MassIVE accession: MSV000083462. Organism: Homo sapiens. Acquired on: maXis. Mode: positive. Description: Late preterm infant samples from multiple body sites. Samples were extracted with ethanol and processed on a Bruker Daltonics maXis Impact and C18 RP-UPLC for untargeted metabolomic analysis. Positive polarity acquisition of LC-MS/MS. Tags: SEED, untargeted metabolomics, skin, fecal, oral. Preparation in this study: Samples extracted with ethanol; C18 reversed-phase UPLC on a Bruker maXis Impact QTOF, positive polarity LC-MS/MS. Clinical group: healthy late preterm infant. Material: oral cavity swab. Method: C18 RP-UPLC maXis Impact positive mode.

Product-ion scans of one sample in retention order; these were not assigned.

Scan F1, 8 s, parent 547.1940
(233.079 : 15) (234.083 : 4) (337.106 : 100) (338.108 : 23)

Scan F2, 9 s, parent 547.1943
(233.078 : 13) (337.105 : 100) (338.110 : 19) (339.112 : 2)

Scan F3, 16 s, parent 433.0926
(97.027 : 5) (158.998 : 3) (170.997 : 4) (173.027 : 4) (177.008 : 11)
(183.049 : 3) (185.040 : 3) (189.008 : 6) (191.040 : 3) (192.058 : 3)
(200.042 : 5) (203.049 : 9) (219.018 : 6) (233.052 : 3) (237.027 : 5)
(245.051 : 6) (249.031 : 4) (251.046 : 3) (263.059 : 6) (267.047 : 13)
(272.065 : 5) (273.085 : 3) (279.042 : 7) (305.078 : 3) (365.041 : 4)
(365.105 : 100) (366.109 : 11) (367.114 : 3)

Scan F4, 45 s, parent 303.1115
(102.092 : 12) (105.035 : 17) (114.045 : 6) (123.046 : 5) (127.005 : 9)
(133.017 : 13) (145.014 : 7) (147.041 : 9) (151.036 : 8) (157.084 : 14)
(163.026 : 6) (169.016 : 21) (187.028 : 34) (188.030 : 8) (189.041 : 8)
(191.058 : 8) (205.038 : 100) (206.043 : 8) (207.038 : 6) (215.024 : 7)
(223.052 : 7)

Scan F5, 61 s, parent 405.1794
(105.033 : 8) (125.097 : 3) (143.105 : 4) (149.060 : 4) (173.053 : 3)
(181.052 : 6) (199.064 : 26) (200.068 : 3) (205.035 : 3) (217.075 : 100)
(218.079 : 10) (227.057 : 7) (233.081 : 4) (235.086 : 40) (236.087 : 3)
(243.086 : 3) (245.070 : 78) (246.076 : 5) (263.080 : 43) (341.169 : 4)

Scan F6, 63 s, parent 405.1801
(149.056 : 8) (163.074 : 12) (181.053 : 16) (199.064 : 46) (217.075 : 100)
(218.079 : 10) (227.060 : 6) (233.077 : 15) (235.085 : 32) (245.068 : 65)
(246.074 : 11) (259.048 : 5) (263.079 : 31)

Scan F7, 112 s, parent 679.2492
(337.103 : 50) (338.109 : 8) (365.135 : 100) (366.140 : 20) (367.141 : 2)
(391.080 : 3)

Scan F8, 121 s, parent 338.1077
(105.033 : 51) (179.001 : 28) (215.023 : 71) (217.034 : 65) (235.046 : 49)
(338.110 : 100)

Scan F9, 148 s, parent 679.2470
(337.104 : 45) (338.106 : 8) (365.135 : 100) (366.139 : 20) (367.153 : 2)
(397.151 : 3)

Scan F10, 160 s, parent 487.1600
(209.078 : 35) (210.082 : 4) (226.024 : 3) (241.140 : 2) (301.072 : 100)
(302.075 : 16) (303.069 : 5)

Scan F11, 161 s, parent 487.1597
(146.068 : 2) (149.060 : 3) (163.073 : 2) (209.078 : 43) (210.082 : 7)
(225.043 : 3) (226.024 : 6) (241.140 : 5) (243.049 : 2) (261.063 : 5)
(267.119 : 5) (281.105 : 2) (281.134 : 3) (283.150 : 2) (299.115 : 4)
(301.071 : 100) (302.074 : 16) (303.068 : 9) (485.206 : 3)

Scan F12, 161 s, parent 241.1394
(83.035 : 6) (95.048 : 10) (95.083 : 5) (97.062 : 6) (99.078 : 5)
(105.032 : 30) (105.067 : 6) (107.086 : 6) (109.101 : 5) (111.030 : 11)
(119.087 : 5) (126.055 : 100) (127.057 : 13) (135.079 : 8) (139.075 : 5)
(149.097 : 8) (163.074 : 8) (163.115 : 7) (189.043 : 6) (197.011 : 6)
(199.063 : 5) (215.057 : 8) (217.072 : 14) (233.070 : 9) (241.143 : 30)

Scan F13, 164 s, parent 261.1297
(79.055 : 11) (81.069 : 15) (95.084 : 48) (96.088 : 6) (105.035 : 6)
(105.070 : 27) (107.048 : 4) (112.038 : 4) (119.085 : 4) (123.079 : 100)
(124.084 : 8) (125.059 : 8) (133.066 : 4) (139.088 : 5) (141.092 : 11)
(151.074 : 19) (157.070 : 3) (161.098 : 5) (169.048 : 4) (197.012 : 4)
(219.059 : 4) (243.121 : 4)

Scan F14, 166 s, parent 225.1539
(71.049 : 2) (81.069 : 3) (91.050 : 2) (95.059 : 11) (95.081 : 3)
(96.067 : 20) (97.070 : 2) (105.035 : 6) (105.069 : 3) (109.074 : 19)
(110.083 : 4) (119.084 : 5) (122.084 : 2) (123.090 : 3) (136.100 : 3)
(149.057 : 3) (151.123 : 3) (165.134 : 3) (179.113 : 2) (179.153 : 31)
(180.154 : 3) (181.048 : 3) (207.149 : 100) (208.149 : 11) (215.023 : 2)
(223.147 : 5)

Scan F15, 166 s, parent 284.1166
(95.048 : 8) (97.063 : 6) (105.032 : 16) (109.067 : 8) (125.071 : 5)
(133.102 : 8) (143.087 : 5) (144.067 : 5) (145.098 : 6) (153.055 : 7)
(172.062 : 15) (177.138 : 35) (178.143 : 8) (189.090 : 5) (191.105 : 6)
(191.155 : 5) (205.124 : 8) (215.017 : 15) (219.150 : 11) (223.142 : 7)
(233.066 : 5) (235.139 : 10) (247.143 : 39) (249.163 : 8) (253.152 : 13)
(265.143 : 100) (266.146 : 7) (282.134 : 5)

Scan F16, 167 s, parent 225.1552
(81.069 : 4) (91.053 : 3) (95.059 : 14) (95.085 : 4) (96.067 : 40)
(97.066 : 3) (99.045 : 3) (105.031 : 10) (105.067 : 4) (107.083 : 3)
(109.075 : 15) (110.086 : 3) (123.080 : 6) (136.098 : 6) (149.095 : 6)
(150.053 : 4) (150.093 : 3) (179.154 : 39) (180.155 : 10) (189.127 : 3)
(205.139 : 4) (207.148 : 100) (208.150 : 13) (215.024 : 4) (223.148 : 4)
(225.159 : 20)

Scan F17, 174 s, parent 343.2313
(70.065 : 3) (95.048 : 5) (105.032 : 100) (106.037 : 8) (125.059 : 3)
(135.082 : 4) (135.115 : 3) (137.060 : 3) (140.046 : 9) (149.055 : 3)
(153.053 : 5) (163.032 : 3) (163.075 : 89) (164.078 : 10) (167.103 : 3)
(181.049 : 39) (182.050 : 6) (201.040 : 3) (202.104 : 3) (203.063 : 3)
(233.163 : 3) (237.160 : 3) (245.070 : 3) (247.083 : 3) (273.106 : 3)
(299.111 : 4) (323.194 : 9) (341.202 : 14)

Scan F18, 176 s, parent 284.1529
(95.047 : 9) (99.042 : 14) (105.035 : 14) (105.068 : 8) (119.085 : 12)
(125.061 : 14) (131.086 : 8) (135.079 : 15) (137.095 : 11) (145.100 : 16)
(147.078 : 8) (149.094 : 8) (155.057 : 9) (161.093 : 7) (165.048 : 9)
(187.108 : 11) (196.133 : 12) (197.016 : 8) (198.146 : 12) (203.106 : 8)
(215.018 : 11) (216.158 : 8) (223.135 : 8) (233.069 : 8) (265.140 : 100)
(266.144 : 24) (282.140 : 10) (284.151 : 43)

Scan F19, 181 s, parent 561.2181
(213.042 : 10) (231.053 : 38) (232.056 : 3) (249.063 : 78) (250.067 : 7)
(267.073 : 3) (305.088 : 3) (311.143 : 3) (337.103 : 3) (387.130 : 100)
(388.135 : 17) (389.134 : 4) (405.139 : 6)

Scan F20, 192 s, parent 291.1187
(91.052 : 6) (93.068 : 9) (95.083 : 7) (99.045 : 6) (102.089 : 7)
(105.032 : 11) (107.085 : 7) (109.100 : 100) (110.105 : 12) (111.076 : 6)
(119.084 : 8) (131.084 : 6) (133.103 : 6) (135.117 : 6) (137.094 : 6)
(151.040 : 7) (155.106 : 45) (173.116 : 29) (197.010 : 21) (198.148 : 19)
(202.106 : 13) (215.022 : 18) (216.158 : 62) (217.073 : 6) (217.161 : 9)
(231.084 : 6) (261.102 : 13) (291.118 : 39)

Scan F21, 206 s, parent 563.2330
(227.058 : 3) (245.068 : 12) (263.078 : 23) (301.094 : 35) (302.096 : 5)
(319.104 : 100) (320.108 : 14) (321.106 : 2) (563.233 : 7)

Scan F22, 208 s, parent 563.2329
(227.058 : 3) (245.068 : 11) (247.093 : 5) (263.078 : 22) (264.083 : 3)
(267.155 : 3) (285.128 : 3) (301.093 : 36) (302.097 : 4) (319.104 : 100)
(320.108 : 15) (321.118 : 3) (337.103 : 4) (563.230 : 6)

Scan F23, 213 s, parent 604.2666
(181.049 : 2) (227.057 : 6) (245.068 : 26) (246.072 : 2) (263.078 : 60)
(264.082 : 6) (281.089 : 4) (415.161 : 100) (416.164 : 21) (417.164 : 4)
(433.171 : 5)

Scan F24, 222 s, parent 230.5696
(77.038 : 8) (95.048 : 11) (100.989 : 2) (105.032 : 100) (106.036 : 12)
(119.000 : 3) (137.010 : 3) (145.015 : 3) (149.058 : 44) (150.061 : 8)
(160.989 : 14) (163.026 : 6) (179.000 : 29) (180.004 : 2) (181.036 : 5)
(197.010 : 59) (198.014 : 5) (215.021 : 88) (216.023 : 8) (219.014 : 2)

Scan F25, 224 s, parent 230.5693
(77.037 : 8) (95.048 : 13) (100.989 : 2) (105.032 : 100) (106.036 : 10)
(119.000 : 3) (145.017 : 2) (149.058 : 42) (150.061 : 7) (160.989 : 12)
(163.026 : 6) (179.000 : 29) (180.004 : 3) (181.036 : 3) (197.010 : 50)
(198.013 : 4) (215.020 : 83) (216.023 : 7)

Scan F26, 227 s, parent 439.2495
(73.027 : 4) (80.053 : 3) (89.058 : 26) (102.067 : 8) (105.031 : 4)
(124.079 : 4) (133.084 : 30) (134.087 : 3) (144.077 : 4) (146.093 : 3)
(149.056 : 3) (149.096 : 3) (177.110 : 14) (181.046 : 4) (209.113 : 3)
(229.072 : 3) (231.095 : 13) (232.101 : 4) (233.076 : 100) (234.078 : 4)
(245.069 : 6) (247.085 : 3) (263.080 : 6) (283.086 : 3) (301.095 : 15)
(319.102 : 3) (436.231 : 3) (437.249 : 32)

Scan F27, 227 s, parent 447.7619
(89.058 : 67) (102.065 : 19) (105.031 : 18) (124.079 : 16) (133.084 : 100)
(134.089 : 15) (135.079 : 17) (144.077 : 19) (151.036 : 13) (177.110 : 54)
(191.107 : 13) (215.017 : 15) (218.100 : 23) (233.076 : 57) (234.080 : 29)
(235.083 : 32) (240.111 : 12) (251.076 : 38) (277.096 : 22) (285.064 : 26)
(289.098 : 14) (301.089 : 27) (302.096 : 16) (305.083 : 14) (321.117 : 18)
(425.218 : 39) (445.232 : 30) (446.215 : 14)

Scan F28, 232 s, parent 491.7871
(89.059 : 53) (102.065 : 8) (111.074 : 7) (124.079 : 9) (131.072 : 7)
(133.085 : 100) (144.075 : 31) (146.093 : 11) (149.058 : 7) (155.097 : 9)
(166.090 : 15) (177.110 : 52) (188.102 : 7) (207.055 : 7) (215.020 : 8)
(221.138 : 13) (233.073 : 10) (249.142 : 7) (251.078 : 11) (262.123 : 8)
(265.139 : 8) (267.154 : 9) (283.148 : 7) (285.064 : 7) (301.095 : 12)
(469.244 : 15) (469.742 : 7) (489.248 : 9)

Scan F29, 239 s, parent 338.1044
(93.067 : 27) (97.064 : 29) (105.032 : 39) (105.070 : 36) (107.084 : 38)
(109.064 : 20) (133.098 : 19) (135.077 : 34) (136.111 : 24) (137.097 : 21)
(141.087 : 23) (149.058 : 25) (149.094 : 24) (161.096 : 19) (163.074 : 23)
(189.087 : 21) (215.021 : 29) (219.134 : 20) (257.042 : 23) (259.084 : 49)
(263.083 : 20) (275.056 : 60) (277.094 : 44) (297.041 : 30) (317.085 : 20)
(319.199 : 20) (336.183 : 100) (338.104 : 52)

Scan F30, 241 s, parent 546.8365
(80.053 : 3) (89.059 : 19) (102.066 : 4) (124.078 : 5) (133.084 : 34)
(134.088 : 4) (149.057 : 2) (155.098 : 5) (175.092 : 2) (177.110 : 12)
(221.131 : 3) (233.076 : 19) (234.080 : 2) (237.109 : 8) (277.095 : 3)
(335.178 : 9) (336.182 : 3) (337.054 : 4) (337.100 : 100) (337.194 : 2)
(338.103 : 16) (339.107 : 3) (347.176 : 3) (365.135 : 5) (441.239 : 2)

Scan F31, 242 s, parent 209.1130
(77.038 : 7) (79.053 : 3) (81.069 : 3) (91.053 : 3) (93.069 : 5)
(95.048 : 14) (99.042 : 3) (105.032 : 100) (105.069 : 2) (106.035 : 2)
(109.063 : 2) (119.082 : 3) (123.076 : 2) (133.099 : 3) (149.058 : 53)
(153.089 : 4)

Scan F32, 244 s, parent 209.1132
(77.037 : 8) (93.068 : 2) (95.048 : 11) (105.032 : 100) (105.068 : 3)
(106.036 : 3) (107.081 : 3) (133.099 : 3) (149.058 : 42)

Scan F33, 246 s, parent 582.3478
(80.055 : 11) (89.058 : 29) (102.066 : 12) (124.080 : 11) (133.083 : 31)
(149.055 : 6) (155.101 : 10) (167.068 : 10) (177.111 : 24) (221.079 : 7)
(237.107 : 6) (263.083 : 10) (265.137 : 17) (267.154 : 100) (268.158 : 12)
(285.096 : 8) (337.100 : 57) (338.104 : 10) (339.176 : 6) (346.253 : 7)
(365.135 : 8) (369.175 : 9) (387.155 : 6) (501.178 : 7) (579.267 : 11)
(579.308 : 15) (579.337 : 19) (580.320 : 11)

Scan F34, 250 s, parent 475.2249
(125.094 : 3) (227.126 : 2) (233.076 : 5) (249.107 : 100) (249.144 : 8)
(250.111 : 15) (251.124 : 2) (257.105 : 2) (265.136 : 4) (283.080 : 7)
(301.092 : 15) (302.097 : 3)

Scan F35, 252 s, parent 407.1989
(95.084 : 7) (105.031 : 6) (121.065 : 8) (123.078 : 6) (125.095 : 7)
(135.116 : 5) (149.057 : 13) (149.093 : 7) (153.089 : 5) (165.089 : 6)
(189.108 : 9) (219.146 : 8) (225.100 : 5) (227.125 : 15) (233.074 : 7)
(233.114 : 8) (237.158 : 23) (238.161 : 6) (245.132 : 11) (247.087 : 9)
(251.124 : 63) (273.100 : 18) (307.152 : 6) (373.182 : 7) (389.192 : 17)
(405.188 : 23) (405.226 : 16) (407.201 : 100)

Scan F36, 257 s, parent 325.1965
(91.053 : 5) (93.068 : 7) (95.048 : 5) (95.083 : 7) (105.031 : 6)
(105.069 : 5) (107.084 : 5) (109.064 : 7) (109.101 : 5) (123.078 : 13)
(125.095 : 10) (135.077 : 8) (137.093 : 6) (138.054 : 14) (139.062 : 7)
(145.099 : 6) (149.095 : 6) (152.067 : 5) (153.089 : 8) (194.115 : 13)
(195.121 : 12) (208.132 : 5) (278.208 : 14) (306.203 : 100) (307.205 : 27)
(308.205 : 5) (323.144 : 5) (323.181 : 20)

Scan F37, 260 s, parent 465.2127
(99.043 : 8) (107.082 : 10) (108.043 : 7) (111.079 : 9) (123.080 : 10)
(124.085 : 39) (125.094 : 23) (133.099 : 8) (135.079 : 7) (139.073 : 16)
(151.076 : 6) (151.109 : 11) (156.010 : 34) (157.012 : 6) (167.068 : 11)
(169.121 : 16) (186.031 : 16) (187.131 : 11) (204.042 : 76) (213.109 : 7)
(227.125 : 22) (245.136 : 13) (279.089 : 16) (289.094 : 17) (305.103 : 8)
(463.229 : 28) (463.266 : 22) (465.212 : 100)

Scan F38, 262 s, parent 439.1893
(123.045 : 4) (123.080 : 6) (131.086 : 4) (135.079 : 5) (141.090 : 4)
(151.078 : 5) (153.089 : 5) (163.111 : 5) (165.088 : 5) (183.100 : 6)
(209.078 : 5) (211.142 : 5) (227.125 : 4) (231.051 : 6) (233.075 : 8)
(245.067 : 5) (249.058 : 6) (253.076 : 4) (261.152 : 5) (265.100 : 4)
(287.077 : 7) (297.126 : 5) (367.187 : 5) (419.219 : 5) (419.269 : 5)
(436.235 : 27) (437.281 : 87) (439.189 : 100)

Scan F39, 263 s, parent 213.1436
(77.038 : 7) (79.053 : 5) (91.052 : 3) (95.048 : 20) (95.085 : 4)
(98.058 : 3) (105.032 : 100) (105.068 : 3) (106.035 : 13) (107.083 : 4)
(119.082 : 4) (135.116 : 4) (149.058 : 43) (150.061 : 9) (171.030 : 3)

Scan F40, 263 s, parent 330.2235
(105.032 : 21) (107.085 : 3) (109.100 : 2) (121.100 : 2) (125.058 : 8)
(127.110 : 4) (130.121 : 4) (137.095 : 2) (149.058 : 100) (150.061 : 4)
(163.109 : 3) (181.120 : 2) (191.105 : 6) (209.115 : 17) (210.117 : 3)
(295.190 : 2)

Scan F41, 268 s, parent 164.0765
(77.037 : 13) (95.048 : 32) (96.051 : 3) (105.034 : 100) (106.037 : 8)

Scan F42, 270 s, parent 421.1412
(81.070 : 3) (95.084 : 3) (107.084 : 4) (109.063 : 3) (109.098 : 7)
(111.079 : 3) (121.100 : 3) (125.095 : 6) (147.114 : 3) (149.129 : 8)
(151.110 : 3) (155.106 : 5) (165.125 : 2) (173.114 : 8) (180.986 : 3)
(195.136 : 5) (222.116 : 4) (227.125 : 3) (229.068 : 2) (229.140 : 12)
(247.082 : 2) (269.173 : 13) (277.213 : 4) (287.115 : 3) (369.188 : 2)
(387.200 : 3) (419.235 : 18) (421.141 : 100)

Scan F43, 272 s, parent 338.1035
(93.070 : 27) (105.031 : 91) (105.066 : 29) (111.041 : 27) (125.060 : 32)
(125.094 : 32) (137.060 : 27) (137.094 : 38) (149.009 : 100) (149.094 : 27)
(150.984 : 72) (153.087 : 36) (163.073 : 29) (167.020 : 46) (168.993 : 26)
(191.052 : 31) (197.009 : 30) (208.099 : 26) (209.023 : 36) (215.021 : 67)
(247.082 : 32) (253.017 : 41) (269.101 : 45) (287.115 : 34) (313.091 : 34)
(319.182 : 25) (336.184 : 54) (338.106 : 36)

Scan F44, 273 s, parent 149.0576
(77.037 : 31) (91.052 : 3) (95.047 : 37) (105.033 : 100) (106.036 : 13)
(149.057 : 15)

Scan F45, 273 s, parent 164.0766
(77.037 : 19) (95.047 : 28) (105.033 : 100) (106.035 : 7)

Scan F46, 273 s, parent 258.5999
(77.038 : 3) (95.047 : 5) (105.032 : 100) (106.035 : 10) (133.014 : 2)
(151.026 : 3) (160.990 : 9) (163.073 : 37) (164.075 : 5) (178.999 : 18)
(191.056 : 2) (193.014 : 2) (197.009 : 36) (198.013 : 2) (209.069 : 3)
(211.026 : 3) (215.020 : 54) (216.024 : 5) (229.035 : 2) (233.030 : 3)

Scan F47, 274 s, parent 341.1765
(99.042 : 4) (105.032 : 100) (106.035 : 6) (107.083 : 5) (109.097 : 7)
(119.083 : 5) (123.081 : 4) (127.110 : 6) (131.002 : 5) (135.077 : 5)
(137.095 : 4) (139.075 : 5) (149.010 : 6) (150.982 : 9) (153.088 : 7)
(163.073 : 84) (164.078 : 5) (165.085 : 5) (167.021 : 6) (191.011 : 5)
(205.118 : 11) (209.026 : 7) (213.110 : 5) (215.020 : 6) (223.131 : 8)
(247.080 : 5) (253.013 : 7) (258.099 : 7)

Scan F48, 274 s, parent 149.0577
(77.037 : 28) (95.047 : 35) (105.033 : 100) (106.035 : 12) (149.057 : 16)

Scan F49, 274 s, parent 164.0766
(77.037 : 17) (95.047 : 27) (105.033 : 100) (106.036 : 7)

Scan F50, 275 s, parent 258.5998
(77.037 : 4) (95.047 : 5) (105.032 : 100) (105.069 : 2) (106.034 : 10)
(115.006 : 3) (123.078 : 4) (131.002 : 2) (151.073 : 2) (160.989 : 7)
(163.073 : 43) (164.076 : 7) (178.999 : 17) (197.009 : 26) (198.013 : 3)
(211.028 : 3) (215.020 : 46) (216.022 : 3) (233.027 : 3)

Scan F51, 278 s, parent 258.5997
(77.038 : 3) (95.048 : 5) (105.032 : 98) (106.035 : 11) (112.989 : 4)
(115.006 : 3) (131.002 : 3) (133.017 : 3) (149.011 : 3) (151.026 : 3)
(160.990 : 14) (163.073 : 32) (164.077 : 4) (173.045 : 2) (178.999 : 35)
(180.002 : 3) (189.040 : 3) (191.056 : 5) (197.009 : 65) (198.013 : 4)
(201.001 : 2) (207.052 : 2) (209.068 : 4) (215.019 : 100) (216.024 : 8)
(233.030 : 7)
